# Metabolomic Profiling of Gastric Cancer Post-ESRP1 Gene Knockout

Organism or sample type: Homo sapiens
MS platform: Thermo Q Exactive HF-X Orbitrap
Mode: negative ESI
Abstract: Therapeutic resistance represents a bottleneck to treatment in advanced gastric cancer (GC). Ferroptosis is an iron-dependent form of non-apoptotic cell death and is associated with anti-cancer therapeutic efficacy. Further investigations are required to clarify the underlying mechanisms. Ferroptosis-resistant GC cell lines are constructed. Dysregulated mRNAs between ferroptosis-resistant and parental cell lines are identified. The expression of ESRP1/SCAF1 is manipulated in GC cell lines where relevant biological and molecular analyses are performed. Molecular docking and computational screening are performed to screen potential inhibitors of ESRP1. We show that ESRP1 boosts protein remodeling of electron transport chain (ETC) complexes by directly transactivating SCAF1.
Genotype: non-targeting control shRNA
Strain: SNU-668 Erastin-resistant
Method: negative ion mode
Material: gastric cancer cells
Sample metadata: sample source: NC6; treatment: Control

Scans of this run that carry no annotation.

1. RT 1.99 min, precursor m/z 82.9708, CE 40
S (over 40%): 55.9449; 80.0804; 66.0507; 61.9837; 80.1052; 62.0532; 53.0145

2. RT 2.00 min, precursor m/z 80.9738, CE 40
S (over 40%): 75.7887

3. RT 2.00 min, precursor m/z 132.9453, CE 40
S (over 40%): 92.0243 | M (10 to 40%): 96.9684; 115.0018; 107.0346

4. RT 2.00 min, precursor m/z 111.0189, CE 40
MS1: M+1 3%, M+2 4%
S (over 40%): 111.0191 | M (10 to 40%): 68.9959; 74.0674; 105.8562

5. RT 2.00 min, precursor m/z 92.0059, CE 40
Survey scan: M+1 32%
S (over 40%): 53.8129; 82.8488

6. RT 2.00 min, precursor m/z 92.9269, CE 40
S (over 40%): 92.9271 | W (up to 10%): 81.7109

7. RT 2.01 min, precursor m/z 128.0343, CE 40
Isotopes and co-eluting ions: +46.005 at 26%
S (over 40%): 128.0342 | M (10 to 40%): 64.1461

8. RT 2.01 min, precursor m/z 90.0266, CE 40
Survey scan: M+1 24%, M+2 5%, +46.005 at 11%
S (over 40%): 90.0266 | W (up to 10%): 88.5454

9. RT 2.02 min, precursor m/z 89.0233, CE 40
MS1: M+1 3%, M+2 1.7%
S (over 40%): 89.0233 | W (up to 10%): 71.0129; 87.0079

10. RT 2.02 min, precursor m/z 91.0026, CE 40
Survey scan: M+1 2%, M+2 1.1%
S (over 40%): 91.0277; 90.9325

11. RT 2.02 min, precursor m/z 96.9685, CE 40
S (over 40%): 78.9580 | M (10 to 40%): 96.9695 | W (up to 10%): 79.9559

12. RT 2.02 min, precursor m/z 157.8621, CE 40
S (over 40%): 130.9825; 157.8623; 125.8721 | M (10 to 40%): 102.9876; 127.8693; 86.9931; 114.9876; 122.8927; 70.9975 | W (up to 10%): 131.0038

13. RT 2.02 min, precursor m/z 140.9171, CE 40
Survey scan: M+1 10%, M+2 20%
S (over 40%): 112.9219 | M (10 to 40%): 96.9268; 140.9173; 98.1202

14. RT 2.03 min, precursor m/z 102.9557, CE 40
S (over 40%): 57.0340; 74.0237; 82.0129

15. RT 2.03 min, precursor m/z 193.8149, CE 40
S (over 40%): 160.8413 | W (up to 10%): 158.8458; 193.8149; 96.9690; 146.9709; 78.9577; 148.9666

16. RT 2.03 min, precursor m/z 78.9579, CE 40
S (over 40%): 78.9580 | W (up to 10%): 78.9175

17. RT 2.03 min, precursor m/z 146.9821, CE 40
S (over 40%): 120.9537; 89.0230; 104.9584 | M (10 to 40%): 144.9527; 92.9587; 76.9641; 116.9183

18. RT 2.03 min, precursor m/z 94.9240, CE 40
S (over 40%): 78.9580 | W (up to 10%): 94.9243; 79.9564

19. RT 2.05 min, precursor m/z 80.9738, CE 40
S (over 40%): 65.4029; 64.3881; 57.7904

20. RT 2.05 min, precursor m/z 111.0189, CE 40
S (over 40%): 111.0192 | M (10 to 40%): 85.6259; 50.8587; 53.3576

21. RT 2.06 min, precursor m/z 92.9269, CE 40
S (over 40%): 92.9270 | W (up to 10%): 68.4917; 80.1151

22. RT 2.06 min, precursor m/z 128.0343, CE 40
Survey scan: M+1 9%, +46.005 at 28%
S (over 40%): 128.0341 | M (10 to 40%): 88.0383; 108.1337

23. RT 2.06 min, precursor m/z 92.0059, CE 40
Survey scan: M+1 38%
S (over 40%): 80.0457

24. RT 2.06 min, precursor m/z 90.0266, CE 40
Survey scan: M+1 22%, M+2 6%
S (over 40%): 90.0263 | M (10 to 40%): 69.0530 | W (up to 10%): 53.4877

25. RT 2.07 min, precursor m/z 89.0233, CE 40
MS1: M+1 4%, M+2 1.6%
S (over 40%): 89.0233 | W (up to 10%): 87.0078; 71.0127

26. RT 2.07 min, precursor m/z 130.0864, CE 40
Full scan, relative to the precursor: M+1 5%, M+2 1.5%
S (over 40%): 130.0863 | M (10 to 40%): 88.0389 | W (up to 10%): 114.0179; 102.9869

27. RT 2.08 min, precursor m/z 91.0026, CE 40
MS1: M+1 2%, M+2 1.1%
S (over 40%): 57.2856; 61.4765; 76.9334

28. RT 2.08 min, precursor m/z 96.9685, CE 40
S (over 40%): 78.9580 | M (10 to 40%): 96.9695 | W (up to 10%): 79.9560

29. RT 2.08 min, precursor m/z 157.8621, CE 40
S (over 40%): 130.9827; 157.8620; 125.8721 | M (10 to 40%): 102.9878; 114.9877; 86.9926; 127.8699; 122.8931; 70.9977 | W (up to 10%): 141.8667

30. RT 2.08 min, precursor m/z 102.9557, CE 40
S (over 40%): 57.0333; 74.0235; 100.8147
